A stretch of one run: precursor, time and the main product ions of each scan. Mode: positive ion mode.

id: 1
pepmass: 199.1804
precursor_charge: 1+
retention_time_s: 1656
# m/e	Rel. Int.
199.181	32.4
175.986	10.6
111.117	20.3
100.076	28.9
83.087	2.7
74.097	100.0
69.071	18.4
END

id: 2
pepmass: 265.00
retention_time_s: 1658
# m/e	Rel. Int.
256.004	30.4
241.988	100.0
223.977	37.6
END

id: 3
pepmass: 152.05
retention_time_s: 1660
# m/e	Rel. Int.
152.048	100.0
95.963	1.3
59.074	31.1
58.066	23.6
END

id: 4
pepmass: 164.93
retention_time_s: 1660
# m/e	Rel. Int.
164.931	100.0
142.035	92.8
119.020	42.4
83.112	6.0
69.088	5.6
62.983	28.1
54.959	5.4
END

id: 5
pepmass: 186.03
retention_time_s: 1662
# m/e	Rel. Int.
181.029	64.1
163.019	86.1
140.091	5.9
128.954	7.6
113.887	6.1
88.022	100.0
83.086	8.9
67.011	4.6
63.069	5.8
END

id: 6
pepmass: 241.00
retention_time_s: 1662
# m/e	Rel. Int.
241.004	100.0
232.003	21.1
223.977	11.2
213.994	22.2
148.860	2.3
55.074	2.0
END

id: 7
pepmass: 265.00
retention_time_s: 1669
# m/e	Rel. Int.
265.004	90.1
256.003	29.4
241.988	100.0
223.977	43.2
END

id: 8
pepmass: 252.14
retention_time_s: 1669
# m/e	Rel. Int.
241.988	50.0
223.977	8.2
104.108	60.8
98.985	100.0
59.018	5.3
END

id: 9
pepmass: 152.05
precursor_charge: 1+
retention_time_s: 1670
# m/e	Rel. Int.
152.048	100.0
115.108	1.3
65.084	1.2
61.075	1.2
59.074	29.6
58.066	20.2
54.896	1.1
END

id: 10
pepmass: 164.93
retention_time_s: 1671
# m/e	Rel. Int.
164.931	99.0
142.035	100.0
126.935	7.7
119.019	15.5
70.096	6.6
69.964	7.1
62.983	14.7
50.051	5.4
END

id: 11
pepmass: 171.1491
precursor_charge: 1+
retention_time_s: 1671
# m/e	Rel. Int.
171.150	100.0
162.099	2.2
89.072	90.6
83.086	10.8
72.045	46.4
END

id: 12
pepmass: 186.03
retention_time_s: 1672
# m/e	Rel. Int.
181.029	65.2
163.018	100.0
88.022	86.3
83.087	8.7
END

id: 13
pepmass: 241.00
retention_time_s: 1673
# m/e	Rel. Int.
241.004	100.0
232.004	21.2
223.977	12.0
213.992	22.8
180.069	2.2
111.879	2.0
END

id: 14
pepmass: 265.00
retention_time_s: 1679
# m/e	Rel. Int.
256.004	27.4
241.988	100.0
223.977	34.7
END

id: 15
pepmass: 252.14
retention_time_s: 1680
# m/e	Rel. Int.
241.988	50.0
231.902	5.8
223.977	15.7
104.107	50.3
101.893	7.1
98.985	100.0
80.100	5.5
56.000	6.3
END

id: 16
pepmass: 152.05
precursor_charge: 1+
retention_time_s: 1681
# m/e	Rel. Int.
152.048	100.0
89.060	1.6
59.074	31.0
58.066	23.3
END

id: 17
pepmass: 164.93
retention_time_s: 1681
# m/e	Rel. Int.
164.930	100.0
160.045	9.1
155.919	5.9
142.035	77.6
141.936	6.3
119.019	32.3
80.034	5.4
62.983	26.2
END

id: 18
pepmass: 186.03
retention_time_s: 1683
# m/e	Rel. Int.
181.029	58.4
163.019	86.8
128.955	7.3
88.022	100.0
83.086	10.5
END

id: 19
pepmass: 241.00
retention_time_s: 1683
# m/e	Rel. Int.
241.004	100.0
236.194	2.4
232.004	24.0
223.978	11.0
213.992	30.3
212.834	2.8
61.942	2.0
57.909	2.0
54.905	1.9
END

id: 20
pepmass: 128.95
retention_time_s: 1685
# m/e	Rel. Int.
128.954	100.0
100.855	1.9
62.983	28.1
60.960	1.7
58.889	1.6
55.055	1.7
END

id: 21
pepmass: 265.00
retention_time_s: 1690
# m/e	Rel. Int.
265.004	85.4
256.004	30.4
241.988	100.0
223.978	37.9
212.826	2.1
END

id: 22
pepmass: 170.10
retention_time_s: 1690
# m/e	Rel. Int.
170.097	85.8
99.104	4.9
89.072	100.0
85.930	3.5
72.045	40.4
END

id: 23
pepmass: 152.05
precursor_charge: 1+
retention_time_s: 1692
# m/e	Rel. Int.
152.048	100.0
124.076	1.4
103.013	1.2
59.074	30.7
58.066	21.2
END

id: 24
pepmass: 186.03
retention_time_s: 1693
# m/e	Rel. Int.
183.050	4.8
181.029	65.1
163.934	5.0
163.018	100.0
128.954	4.7
88.022	79.2
83.086	9.5
68.068	3.9
END

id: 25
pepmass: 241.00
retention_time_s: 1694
# m/e	Rel. Int.
241.004	100.0
232.004	17.3
223.977	15.5
213.993	23.4
197.070	2.0
END

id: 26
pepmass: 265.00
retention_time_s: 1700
# m/e	Rel. Int.
265.004	84.4
256.003	25.5
241.988	100.0
223.977	30.4
END

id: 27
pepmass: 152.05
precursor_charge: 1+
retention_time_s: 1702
# m/e	Rel. Int.
152.048	100.0
115.153	1.3
59.074	28.5
58.066	21.7
END

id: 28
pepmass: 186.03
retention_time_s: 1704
# m/e	Rel. Int.
181.029	81.8
163.019	95.0
130.939	7.3
121.008	6.1
88.022	100.0
83.087	8.0
END

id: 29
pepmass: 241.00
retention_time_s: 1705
# m/e	Rel. Int.
232.003	81.0
223.977	56.0
213.993	100.0
146.874	11.1
140.168	10.4
73.902	9.0
68.917	9.7
60.045	10.4
END

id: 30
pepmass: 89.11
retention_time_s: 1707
# m/e	Rel. Int.
72.082	100.0
72.045	54.0
71.069	8.7
70.066	67.5
END

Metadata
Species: Mycobacterium_sp
Mass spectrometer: Q Exactive
Preparation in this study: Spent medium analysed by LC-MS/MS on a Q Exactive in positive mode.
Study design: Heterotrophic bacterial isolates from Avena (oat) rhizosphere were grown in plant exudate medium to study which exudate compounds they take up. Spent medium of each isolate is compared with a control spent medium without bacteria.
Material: spent medium
Treatment: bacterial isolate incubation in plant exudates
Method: Q Exactive, positive mode, LC-MS/MS
Strain: URHB0044
Study: Avena isolates exudates uptake
